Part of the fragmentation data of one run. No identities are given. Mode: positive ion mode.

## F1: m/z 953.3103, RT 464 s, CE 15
622.480;0.29 717.929;0.27 824.498;0.36 824.999;0.28 911.331;0.26 921.161;0.33 930.341;0.40 935.512;0.25 940.429;0.30 941.029;0.24 941.904;0.29 945.303;0.45 948.625;0.26 949.743;0.28 950.808;0.52 951.159;0.36 951.456;0.35 953.302;1.00

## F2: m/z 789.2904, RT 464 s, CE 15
84.080;0.52 110.073;0.49 120.080;1.00 129.104;0.81 136.076;0.60 618.333;0.59 681.543;0.50 711.800;0.53 746.160;0.79 755.402;0.91 761.740;0.57 765.384;0.69 769.547;0.48 770.727;0.67 770.765;0.66 775.816;0.63 785.194;0.55 787.419;0.78

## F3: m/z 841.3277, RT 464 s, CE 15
84.080;0.68 86.096;0.54 120.081;0.66 129.102;0.93 575.436;0.64 717.931;0.58 733.578;0.75 752.852;0.57 759.392;0.62 782.656;0.60 811.436;0.62 815.000;0.74 825.009;1.00 831.308;0.85 837.131;0.67 838.380;0.59 838.584;0.61 838.756;0.62

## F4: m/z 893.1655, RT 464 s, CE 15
84.081;0.62 86.098;0.44 129.103;0.99 699.058;0.59 717.184;0.41 717.436;1.00 717.936;0.40 777.558;0.42 804.510;0.51 855.371;0.59 871.657;0.64 878.164;0.52 878.716;0.61 883.277;0.43 884.083;0.56 888.745;0.67 889.726;0.84 891.466;0.44

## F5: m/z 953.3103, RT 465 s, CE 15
129.102;0.26 774.024;0.40 827.914;0.26 841.030;0.36 865.218;0.26 877.805;0.42 915.333;0.25 933.155;0.32 939.990;0.24 941.139;0.30 941.782;0.26 942.023;0.28 949.860;0.29 950.930;0.25 951.390;0.35 951.406;0.36 951.647;0.40 953.299;1.00

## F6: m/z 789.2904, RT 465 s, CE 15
84.081;0.78 86.096;0.60 110.071;0.58 120.080;0.66 129.101;0.84 136.075;0.75 623.927;0.51 641.043;0.78 671.279;0.59 731.032;0.50 738.009;0.60 741.029;0.55 745.578;0.64 776.799;0.99 780.646;0.85 783.923;0.68 784.246;0.68 786.900;1.00

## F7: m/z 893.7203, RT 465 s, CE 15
129.103;0.46 749.110;0.49 796.146;0.49 812.267;0.58 825.903;0.59 828.245;0.48 830.492;0.61 848.479;1.00 852.219;0.54 856.981;0.61 863.709;0.50 867.548;0.75 875.637;0.58 875.759;0.60 878.905;0.53 887.934;0.58 891.698;0.50 893.720;0.50

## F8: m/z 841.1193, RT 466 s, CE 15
84.081;0.79 86.097;0.59 120.081;0.63 129.103;1.00 699.400;0.46 816.252;0.52 816.309;0.65 816.808;0.62 824.501;0.46 826.357;0.59 826.552;0.82 833.451;0.79 838.125;0.47 839.026;0.46 839.153;0.53 839.378;0.50 839.393;0.43 839.490;0.74

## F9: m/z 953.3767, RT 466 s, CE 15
129.102;0.83 690.292;0.42 818.258;0.42 825.470;0.48 838.932;0.61 882.576;0.50 886.372;0.63 893.975;0.44 903.778;0.45 917.706;0.53 926.457;0.54 932.372;0.80 943.634;0.48 944.848;0.41 951.142;0.49 951.462;0.44 951.550;0.81 953.373;1.00

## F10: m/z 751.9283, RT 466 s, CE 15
70.066;0.61 84.081;0.76 86.097;0.64 102.056;0.41 110.072;0.74 129.102;0.74 136.077;0.43 597.982;0.40 658.410;0.54 704.956;0.47 717.937;0.62 726.823;0.40 730.175;0.54 737.730;0.40 738.370;0.43 739.582;1.00 741.046;0.44 743.993;0.60

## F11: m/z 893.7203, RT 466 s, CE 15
120.081;0.46 129.103;0.69 717.937;0.45 790.287;0.48 806.758;0.48 824.498;0.48 840.397;0.72 850.277;0.67 856.651;1.00 868.731;0.52 875.480;0.39 877.336;0.42 884.466;0.55 887.233;0.58 891.235;0.54 892.045;0.39 893.710;0.59 893.728;0.61

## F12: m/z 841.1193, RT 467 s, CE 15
84.044;0.52 84.081;1.00 86.097;0.48 120.081;0.52 129.103;0.78 617.973;0.53 733.213;0.69 777.174;0.42 783.789;0.42 789.537;0.94 801.309;0.58 801.832;0.83 805.299;0.43 819.452;0.49 822.271;0.54 826.397;0.47 837.354;0.45 838.519;0.41

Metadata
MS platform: Waters SYNAPT G2-S
